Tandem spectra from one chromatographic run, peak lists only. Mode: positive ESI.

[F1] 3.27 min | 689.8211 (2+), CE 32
102.055 : 413;
110.072 : 273;
129.103 : 771;
147.077 : 347;
215.732 : 276;
302.795 : 263;
647.785 : 473;
662.802 : 1000;
663.316 : 534;
680.812 : 541;
681.307 : 410;
689.816 : 418;
1146.730 : 248

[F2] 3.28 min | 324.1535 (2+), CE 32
70.065 : 134;
72.081 : 306;
84.045 : 163;
88.040 : 239;
102.055 : 173;
112.087 : 115;
127.088 : 158;
130.050 : 140;
142.086 : 113;
148.061 : 77;
187.108 : 1000;
188.111 : 79;
215.104 : 98;
241.132 : 78;
415.194 : 130;
433.204 : 750;
434.199 : 102;
532.270 : 77

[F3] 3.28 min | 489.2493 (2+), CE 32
72.081 : 372;
83.061 : 120;
84.044 : 280;
84.081 : 459;
101.071 : 168;
110.072 : 175;
129.102 : 1000;
129.123 : 112;
130.050 : 192;
141.066 : 148;
159.077 : 213;
187.071 : 237;
239.150 : 380;
240.134 : 503;
262.140 : 182;
355.163 : 223;
471.253 : 375;
472.241 : 316

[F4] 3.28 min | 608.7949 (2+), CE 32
84.081 : 376;
106.726 : 355;
110.073 : 652;
129.103 : 1000;
187.145 : 488;
534.717 : 790;
535.217 : 575;
591.754 : 315;
1216.200 : 338

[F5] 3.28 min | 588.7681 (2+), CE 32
84.081 : 91;
105.066 : 427;
110.072 : 343;
129.102 : 172;
167.093 : 76;
181.061 : 144;
195.087 : 83;
199.072 : 76;
216.098 : 465;
266.160 : 69;
276.155 : 110;
287.135 : 91;
413.216 : 71;
588.769 : 1000;
633.301 : 87;
762.341 : 72;
961.439 : 177;
962.433 : 76

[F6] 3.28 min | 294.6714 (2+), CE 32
55.055 : 85;
72.081 : 1000;
84.081 : 110;
117.102 : 43;
129.102 : 326;
222.125 : 44;
228.128 : 60;
230.139 : 36;
239.151 : 120;
240.134 : 132;
258.133 : 35;
276.144 : 117;
294.672 : 111;
355.161 : 68;
361.208 : 68;
471.256 : 85;
472.244 : 107;
489.269 : 96

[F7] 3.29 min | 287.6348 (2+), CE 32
60.056 : 182;
70.065 : 819;
84.045 : 243;
86.097 : 308;
110.071 : 244;
112.087 : 220;
115.086 : 150;
136.075 : 387;
152.592 : 292;
175.119 : 717;
221.630 : 157;
222.656 : 182;
225.646 : 145;
229.158 : 143;
230.636 : 1000;
231.138 : 172;
257.127 : 249;
271.180 : 394

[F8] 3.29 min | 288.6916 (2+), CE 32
60.056 : 263;
70.065 : 962;
72.081 : 910;
84.081 : 150;
86.096 : 158;
112.088 : 266;
142.048 : 164;
175.119 : 1000;
229.156 : 231;
248.171 : 250;
257.176 : 600;
270.921 : 144;
271.178 : 567;
280.179 : 309;
280.679 : 168;
288.690 : 608;
350.233 : 445;
505.306 : 152

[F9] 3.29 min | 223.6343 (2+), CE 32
56.257 : 43;
56.264 : 34;
73.047 : 46;
129.102 : 26;
191.002 : 35;
207.033 : 962;
208.033 : 210;
209.012 : 298;
210.013 : 63;
226.044 : 1000;
226.118 : 25;
227.022 : 413;
228.024 : 95

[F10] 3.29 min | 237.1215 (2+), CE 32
59.266 : 42;
59.273 : 40;
73.047 : 125;
91.057 : 53;
107.052 : 85;
174.954 : 88;
188.970 : 116;
192.964 : 175;
204.965 : 168;
206.980 : 190;
207.032 : 80;
207.071 : 209;
208.958 : 45;
218.981 : 99;
222.978 : 321;
223.064 : 1000;
225.082 : 57;
255.091 : 55

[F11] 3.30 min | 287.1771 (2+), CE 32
70.065 : 136;
84.045 : 172;
86.097 : 150;
102.055 : 70;
112.087 : 81;
154.062 : 65;
166.114 : 71;
175.120 : 110;
221.630 : 109;
222.124 : 81;
222.658 : 87;
225.645 : 67;
230.635 : 694;
231.137 : 130;
248.648 : 83;
278.172 : 72;
278.667 : 65;
287.178 : 1000

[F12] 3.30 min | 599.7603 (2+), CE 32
84.044 : 128;
84.081 : 138;
88.566 : 113;
98.306 : 113;
110.073 : 192;
112.961 : 112;
129.102 : 240;
177.465 : 118;
198.149 : 114;
448.182 : 111;
451.379 : 111;
512.971 : 114;
543.369 : 138;
546.580 : 140;
599.764 : 1000;
830.236 : 128;
992.450 : 127

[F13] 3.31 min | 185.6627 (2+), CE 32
69.070 : 97;
70.065 : 415;
84.044 : 1000;
84.081 : 342;
85.076 : 92;
86.097 : 570;
112.087 : 207;
112.112 : 537;
126.055 : 996;
129.103 : 937;
129.137 : 162;
138.055 : 98;
144.066 : 151;
158.118 : 408;
168.066 : 111;
171.997 : 80;
198.627 : 86;
240.136 : 109

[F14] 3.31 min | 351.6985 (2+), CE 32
70.065 : 119;
84.045 : 260;
86.097 : 113;
102.055 : 143;
112.087 : 84;
166.114 : 90;
175.119 : 66;
222.656 : 108;
230.635 : 69;
286.151 : 128;
286.645 : 93;
287.179 : 104;
295.157 : 456;
295.657 : 110;
313.168 : 80;
342.694 : 109;
343.187 : 114;
351.698 : 1000

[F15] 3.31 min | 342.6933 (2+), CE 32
70.065 : 100;
84.044 : 204;
86.096 : 124;
112.087 : 72;
115.087 : 47;
166.114 : 50;
175.119 : 37;
195.076 : 33;
222.656 : 67;
241.081 : 33;
256.627 : 32;
286.151 : 448;
286.650 : 134;
288.202 : 33;
290.166 : 31;
313.169 : 111;
313.668 : 35;
342.693 : 1000

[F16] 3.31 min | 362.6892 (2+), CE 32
70.065 : 57;
112.087 : 46;
115.087 : 59;
120.081 : 83;
154.084 : 26;
175.119 : 46;
271.185 : 26;
288.205 : 28;
297.141 : 135;
297.641 : 34;
298.168 : 38;
306.147 : 71;
353.684 : 115;
354.180 : 67;
362.689 : 1000;
529.274 : 52;
571.294 : 72;
702.388 : 65

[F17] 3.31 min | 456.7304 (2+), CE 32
70.065 : 39;
74.060 : 104;
84.045 : 56;
86.097 : 64;
110.072 : 517;
112.087 : 40;
140.070 : 51;
156.077 : 600;
203.103 : 110;
231.098 : 51;
341.685 : 65;
447.724 : 55;
456.730 : 1000;
516.240 : 44;
644.300 : 55;
682.369 : 47;
729.386 : 44;
757.389 : 81

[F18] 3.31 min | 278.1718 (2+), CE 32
70.065 : 236;
84.045 : 129;
86.097 : 143;
112.087 : 143;
115.087 : 59;
154.062 : 58;
175.119 : 43;
192.106 : 38;
198.627 : 81;
209.092 : 65;
221.630 : 562;
222.131 : 103;
225.645 : 102;
248.648 : 116;
263.649 : 138;
268.140 : 46;
278.172 : 1000;
288.203 : 54

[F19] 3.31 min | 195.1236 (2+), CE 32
69.070 : 84;
84.045 : 415;
84.081 : 311;
86.097 : 663;
102.055 : 44;
105.935 : 40;
106.574 : 50;
129.102 : 1000;
130.106 : 48;
132.102 : 34;
147.113 : 31;
149.961 : 56;
163.115 : 131;
222.124 : 83;
240.135 : 174;
243.170 : 32;
257.161 : 65;
260.198 : 53

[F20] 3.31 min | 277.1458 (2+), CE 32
70.065 : 901;
84.044 : 261;
99.092 : 45;
112.087 : 543;
115.087 : 118;
143.111 : 62;
157.109 : 108;
195.076 : 56;
213.086 : 41;
233.625 : 102;
241.082 : 62;
254.635 : 67;
263.148 : 1000;
263.649 : 238;
277.145 : 587;
397.184 : 48;
414.210 : 353;
415.210 : 63

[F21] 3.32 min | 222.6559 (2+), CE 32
60.056 : 97;
70.065 : 235;
84.045 : 703;
86.097 : 194;
112.087 : 107;
166.114 : 446;
175.118 : 80;
193.132 : 138;
198.627 : 76;
207.033 : 246;
209.013 : 65;
222.656 : 247;
225.043 : 1000;
225.645 : 70;
227.022 : 82;
248.647 : 71;
278.172 : 192;
288.202 : 63

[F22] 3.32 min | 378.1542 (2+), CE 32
70.065 : 744;
86.097 : 250;
112.087 : 960;
170.071 : 209;
262.603 : 228;
283.094 : 248;
290.109 : 278;
290.610 : 216;
304.106 : 364;
305.132 : 273;
313.110 : 443;
325.627 : 559;
327.126 : 331;
334.633 : 343;
360.648 : 251;
369.150 : 421;
369.652 : 1000;
378.155 : 599

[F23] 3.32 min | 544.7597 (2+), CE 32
84.044 : 155;
84.081 : 102;
101.072 : 184;
110.072 : 569;
120.081 : 544;
129.102 : 180;
177.103 : 51;
221.104 : 48;
239.115 : 82;
257.124 : 110;
471.229 : 117;
471.737 : 53;
485.230 : 78;
494.238 : 58;
535.752 : 217;
536.255 : 100;
544.760 : 1000;
628.268 : 64

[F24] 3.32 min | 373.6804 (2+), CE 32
70.065 : 134;
112.087 : 72;
230.619 : 83;
273.118 : 120;
284.133 : 46;
293.169 : 90;
299.103 : 51;
308.133 : 81;
354.670 : 64;
355.172 : 42;
363.677 : 401;
364.175 : 133;
364.670 : 132;
365.168 : 87;
373.680 : 1000;
551.258 : 47;
593.286 : 73;
724.371 : 52

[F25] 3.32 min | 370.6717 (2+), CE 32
70.065 : 62;
86.096 : 60;
112.087 : 65;
242.186 : 61;
275.110 : 44;
288.635 : 45;
296.614 : 64;
297.149 : 108;
297.642 : 77;
305.124 : 105;
306.153 : 103;
352.660 : 42;
353.153 : 106;
353.647 : 77;
361.667 : 158;
362.160 : 241;
362.662 : 56;
370.672 : 1000

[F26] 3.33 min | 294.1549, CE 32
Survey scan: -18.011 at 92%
70.065 : 582;
72.081 : 492;
84.045 : 875;
86.097 : 170;
102.055 : 311;
112.087 : 332;
115.087 : 155;
129.102 : 173;
166.114 : 478;
175.119 : 403;
200.128 : 168;
210.113 : 140;
212.129 : 178;
228.123 : 222;
230.140 : 415;
258.134 : 387;
276.145 : 1000;
286.151 : 545

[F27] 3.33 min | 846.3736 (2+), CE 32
129.103 : 29;
159.077 : 47;
253.093 : 42;
292.130 : 22;
293.112 : 18;
638.805 : 64;
639.306 : 40;
668.229 : 30;
755.841 : 23;
756.335 : 22;
788.865 : 24;
789.356 : 21;
837.360 : 36;
837.856 : 66;
838.355 : 35;
846.367 : 1000;
1024.520 : 34;
1139.552 : 30

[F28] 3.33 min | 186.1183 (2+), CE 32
69.070 : 66;
70.065 : 60;
84.045 : 532;
84.081 : 347;
86.097 : 598;
106.573 : 63;
112.112 : 126;
126.055 : 563;
129.102 : 1000;
130.106 : 54;
138.056 : 49;
144.066 : 82;
158.118 : 84;
168.065 : 59;
171.997 : 37;
172.994 : 81;
222.124 : 74;
240.135 : 89

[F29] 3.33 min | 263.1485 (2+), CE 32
70.065 : 1000;
84.045 : 239;
85.029 : 303;
86.032 : 150;
103.039 : 81;
112.087 : 598;
115.087 : 116;
143.111 : 76;
157.109 : 86;
195.076 : 55;
204.095 : 104;
213.088 : 51;
233.624 : 155;
241.081 : 70;
254.635 : 88;
397.186 : 54;
414.210 : 477;
415.212 : 79

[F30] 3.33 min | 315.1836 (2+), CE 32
50.666 : 140;
62.566 : 124;
70.065 : 300;
84.044 : 125;
112.087 : 227;
121.770 : 124;
157.110 : 137;
173.358 : 132;
175.117 : 156;
176.121 : 146;
215.759 : 153;
255.165 : 205;
272.188 : 155;
283.046 : 245;
297.183 : 166;
298.170 : 267;
301.061 : 1000;
457.150 : 140

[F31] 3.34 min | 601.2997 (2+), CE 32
102.055 : 42;
110.072 : 108;
129.067 : 29;
147.077 : 61;
156.077 : 68;
157.060 : 21;
175.072 : 29;
222.655 : 16;
291.186 : 24;
467.226 : 23;
476.228 : 63;
476.733 : 16;
523.766 : 16;
532.771 : 256;
533.274 : 105;
592.295 : 17;
592.782 : 30;
601.301 : 1000

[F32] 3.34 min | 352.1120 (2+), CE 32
70.065 : 324;
84.045 : 663;
86.097 : 237;
102.055 : 395;
112.087 : 230;
115.086 : 126;
166.114 : 180;
175.119 : 145;
222.656 : 246;
230.636 : 131;
286.150 : 247;
286.646 : 293;
287.179 : 208;
295.156 : 1000;
295.659 : 351;
313.170 : 155;
342.692 : 267;
343.188 : 243

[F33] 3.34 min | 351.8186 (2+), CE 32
70.066 : 257;
84.045 : 547;
86.097 : 177;
102.055 : 267;
112.088 : 172;
115.086 : 105;
166.114 : 175;
175.119 : 117;
222.657 : 209;
230.636 : 162;
286.150 : 221;
286.644 : 250;
287.180 : 205;
295.157 : 1000;
295.658 : 214;
313.169 : 120;
342.693 : 202;
343.190 : 214

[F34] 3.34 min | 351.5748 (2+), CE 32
70.065 : 225;
84.044 : 537;
86.097 : 222;
102.055 : 272;
112.086 : 151;
115.087 : 95;
166.114 : 171;
175.119 : 138;
222.656 : 200;
230.635 : 148;
286.151 : 213;
286.645 : 209;
287.179 : 219;
295.157 : 1000;
295.657 : 260;
313.168 : 141;
342.695 : 291;
343.186 : 229

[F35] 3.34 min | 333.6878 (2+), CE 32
70.065 : 99;
84.045 : 346;
86.097 : 158;
112.087 : 79;
221.630 : 49;
247.622 : 78;
268.633 : 55;
277.146 : 510;
277.645 : 153;
278.172 : 70;
281.162 : 51;
288.203 : 56;
304.163 : 165;
304.664 : 55;
312.678 : 54;
313.172 : 96;
325.174 : 68;
333.688 : 1000

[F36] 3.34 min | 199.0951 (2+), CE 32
70.065 : 684;
74.096 : 328;
84.045 : 1000;
100.076 : 87;
102.055 : 111;
112.087 : 572;
115.086 : 72;
144.999 : 87;
156.065 : 75;
167.082 : 104;
168.976 : 98;
171.088 : 458;
184.969 : 374;
188.926 : 69;
195.077 : 123;
213.085 : 73;
268.141 : 89;
269.129 : 95

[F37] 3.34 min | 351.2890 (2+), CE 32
70.065 : 217;
84.044 : 428;
86.097 : 202;
102.055 : 253;
112.087 : 166;
115.087 : 91;
166.113 : 164;
175.120 : 128;
222.656 : 206;
230.636 : 145;
286.150 : 280;
286.645 : 182;
287.178 : 190;
288.208 : 92;
295.156 : 1000;
313.169 : 137;
342.691 : 260;
343.185 : 218

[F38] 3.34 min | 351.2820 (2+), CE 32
70.065 : 185;
84.045 : 444;
86.096 : 216;
102.055 : 216;
112.087 : 161;
115.087 : 80;
166.114 : 108;
175.119 : 113;
222.656 : 199;
230.635 : 146;
286.150 : 286;
286.642 : 170;
287.179 : 282;
288.205 : 85;
295.156 : 1000;
313.168 : 214;
342.693 : 256;
343.186 : 215

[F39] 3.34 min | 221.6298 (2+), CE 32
70.065 : 586;
84.045 : 428;
104.107 : 228;
112.087 : 359;
115.086 : 180;
126.055 : 352;
138.055 : 305;
154.061 : 155;
161.961 : 140;
166.113 : 153;
175.119 : 288;
191.613 : 171;
192.105 : 416;
204.080 : 257;
207.633 : 157;
213.118 : 159;
221.630 : 1000;
286.152 : 146

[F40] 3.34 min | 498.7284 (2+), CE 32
84.045 : 243;
84.081 : 263;
86.097 : 309;
88.039 : 95;
101.071 : 121;
106.050 : 95;
110.072 : 1000;
111.075 : 79;
129.102 : 311;
187.144 : 417;
195.088 : 84;
351.699 : 156;
444.461 : 100;
444.706 : 135;
493.493 : 66;
557.269 : 77;
592.273 : 135;
592.606 : 93

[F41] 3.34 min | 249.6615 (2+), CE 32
56.965 : 110;
70.065 : 34;
72.081 : 36;
84.045 : 53;
84.960 : 54;
118.086 : 37;
120.081 : 58;
130.051 : 36;
165.023 : 37;
174.900 : 31;
176.039 : 118;
176.081 : 52;
203.049 : 28;
204.033 : 198;
222.044 : 1000;
232.070 : 148;
234.951 : 39;
240.055 : 292

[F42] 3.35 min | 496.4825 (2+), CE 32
70.065 : 686;
84.045 : 172;
84.081 : 166;
86.097 : 184;
101.071 : 229;
110.072 : 388;
129.103 : 158;
136.076 : 103;
157.097 : 115;
187.145 : 1000;
188.148 : 110;
215.141 : 139;
442.696 : 192;
442.953 : 135;
443.197 : 109;
589.925 : 348;
590.255 : 273;
590.601 : 182

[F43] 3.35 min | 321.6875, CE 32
70.065 : 840;
84.045 : 888;
86.097 : 997;
115.088 : 766;
120.081 : 1000;
166.088 : 733;
313.171 : 725;
321.684 : 654

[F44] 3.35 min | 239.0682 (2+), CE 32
70.065 : 57;
84.045 : 160;
107.049 : 219;
120.081 : 122;
136.076 : 74;
140.002 : 40;
194.047 : 242;
194.549 : 37;
203.053 : 281;
203.554 : 47;
207.552 : 33;
216.558 : 1000;
217.058 : 220;
225.048 : 72;
225.563 : 118;
239.069 : 285;
241.038 : 36;
278.171 : 48

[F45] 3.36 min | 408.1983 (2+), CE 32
72.081 : 178;
84.044 : 274;
84.081 : 496;
101.072 : 164;
128.070 : 160;
129.103 : 1000;
239.151 : 158;
240.134 : 359;
242.111 : 178;
258.133 : 175;
262.139 : 323;
270.107 : 264;
276.144 : 178;
327.130 : 258;
363.167 : 394;
373.174 : 260;
408.196 : 530;
546.287 : 153

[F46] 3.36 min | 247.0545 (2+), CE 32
72.081 : 626;
84.045 : 263;
107.050 : 26;
118.086 : 1000;
130.050 : 205;
156.102 : 45;
184.097 : 283;
224.544 : 40;
229.118 : 20;
230.102 : 239

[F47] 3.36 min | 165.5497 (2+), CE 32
103.054 : 23;
120.081 : 1000;
131.049 : 34

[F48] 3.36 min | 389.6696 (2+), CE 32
70.065 : 148;
84.080 : 206;
86.096 : 128;
129.102 : 1000;
177.996 : 143;
180.014 : 272;
225.012 : 158;
230.618 : 258;
240.135 : 633;
241.140 : 149;
257.000 : 281;
299.106 : 122;
302.787 : 118;
308.106 : 154;
341.652 : 261;
364.652 : 221;
371.227 : 247;
380.640 : 185

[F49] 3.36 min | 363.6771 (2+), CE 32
70.065 : 193;
90.786 : 104;
100.808 : 99;
112.086 : 153;
120.081 : 245;
166.083 : 113;
214.198 : 115;
231.081 : 459;
280.116 : 107;
297.640 : 328;
351.544 : 118;
354.178 : 186;
354.669 : 358;
355.162 : 153;
363.681 : 1000;
572.290 : 144;
654.199 : 108;
703.382 : 221

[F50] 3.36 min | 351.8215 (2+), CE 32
53.339 : 175;
70.066 : 291;
84.045 : 469;
91.538 : 216;
102.055 : 389;
295.155 : 1000;
295.659 : 287;
342.690 : 308

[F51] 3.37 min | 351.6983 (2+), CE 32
70.065 : 87;
84.044 : 166;
86.097 : 92;
102.055 : 114;
112.087 : 73;
166.115 : 71;
175.120 : 47;
215.017 : 47;
230.637 : 85;
286.142 : 85;
286.647 : 86;
287.176 : 81;
295.158 : 345;
295.655 : 52;
313.168 : 72;
342.691 : 110;
343.183 : 75;
351.699 : 1000

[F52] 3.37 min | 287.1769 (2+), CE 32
70.065 : 107;
84.044 : 93;
86.096 : 127;
102.055 : 59;
112.087 : 59;
115.087 : 43;
166.114 : 57;
175.119 : 78;
192.108 : 44;
221.630 : 74;
222.124 : 47;
222.655 : 101;
230.635 : 570;
231.137 : 106;
248.650 : 69;
278.173 : 100;
278.664 : 88;
287.178 : 1000

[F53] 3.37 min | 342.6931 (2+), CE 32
70.065 : 108;
84.045 : 186;
84.081 : 101;
86.096 : 125;
95.061 : 44;
110.072 : 149;
112.087 : 37;
136.076 : 55;
165.055 : 44;
166.115 : 44;
201.124 : 102;
221.103 : 48;
222.658 : 53;
286.152 : 471;
286.650 : 113;
313.169 : 118;
327.496 : 67;
342.694 : 1000

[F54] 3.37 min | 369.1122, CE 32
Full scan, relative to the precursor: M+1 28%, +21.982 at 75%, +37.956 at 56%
56.965 : 198;
72.960 : 47;
83.976 : 24;
163.007 : 32;
165.023 : 37;
176.039 : 140;
178.054 : 26;
186.023 : 38;
190.018 : 28;
192.034 : 21;
204.033 : 233;
208.028 : 24;
222.044 : 1000;
240.054 : 259;
351.103 : 69;
369.112 : 731

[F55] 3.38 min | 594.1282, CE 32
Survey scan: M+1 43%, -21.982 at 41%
210.050 : 1000;
211.053 : 21;
407.067 : 39;
594.129 : 136

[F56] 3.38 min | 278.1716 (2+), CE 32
70.065 : 149;
84.044 : 155;
86.097 : 137;
112.087 : 130;
120.082 : 128;
129.998 : 102;
130.982 : 105;
169.954 : 66;
175.120 : 73;
186.114 : 128;
210.051 : 113;
221.630 : 356;
222.131 : 74;
242.140 : 71;
248.648 : 94;
260.149 : 197;
263.651 : 129;
278.174 : 1000

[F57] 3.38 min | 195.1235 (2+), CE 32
55.935 : 90;
71.929 : 86;
84.045 : 131;
84.081 : 116;
84.960 : 263;
86.097 : 214;
89.941 : 112;
90.947 : 110;
105.935 : 550;
107.951 : 100;
117.935 : 112;
123.946 : 197;
125.072 : 177;
129.103 : 518;
135.080 : 328;
149.961 : 1000;
163.978 : 171;
167.973 : 299

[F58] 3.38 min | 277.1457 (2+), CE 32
65.196 : 187;
70.065 : 865;
84.044 : 474;
112.087 : 534;
115.085 : 243;
120.082 : 226;
130.628 : 208;
209.712 : 179;
218.868 : 291;
231.010 : 567;
233.618 : 216;
235.169 : 326;
249.024 : 1000;
263.148 : 954;
263.646 : 243;
267.029 : 517;
277.143 : 757;
414.212 : 474

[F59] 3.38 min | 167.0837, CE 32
104.058 : 23;
120.081 : 148;
121.084 : 1000;
132.053 : 39

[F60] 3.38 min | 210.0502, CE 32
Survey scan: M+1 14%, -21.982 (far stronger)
210.050 : 1000;
210.143 : 6

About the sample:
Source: Homo sapiens
Acquired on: Thermo Q Exactive HF-X Orbitrap
Preparation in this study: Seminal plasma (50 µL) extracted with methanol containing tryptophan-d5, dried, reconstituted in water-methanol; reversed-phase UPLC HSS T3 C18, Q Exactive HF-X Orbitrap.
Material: seminal plasma
Clinical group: low semen quality
Birth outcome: Live birth
Sample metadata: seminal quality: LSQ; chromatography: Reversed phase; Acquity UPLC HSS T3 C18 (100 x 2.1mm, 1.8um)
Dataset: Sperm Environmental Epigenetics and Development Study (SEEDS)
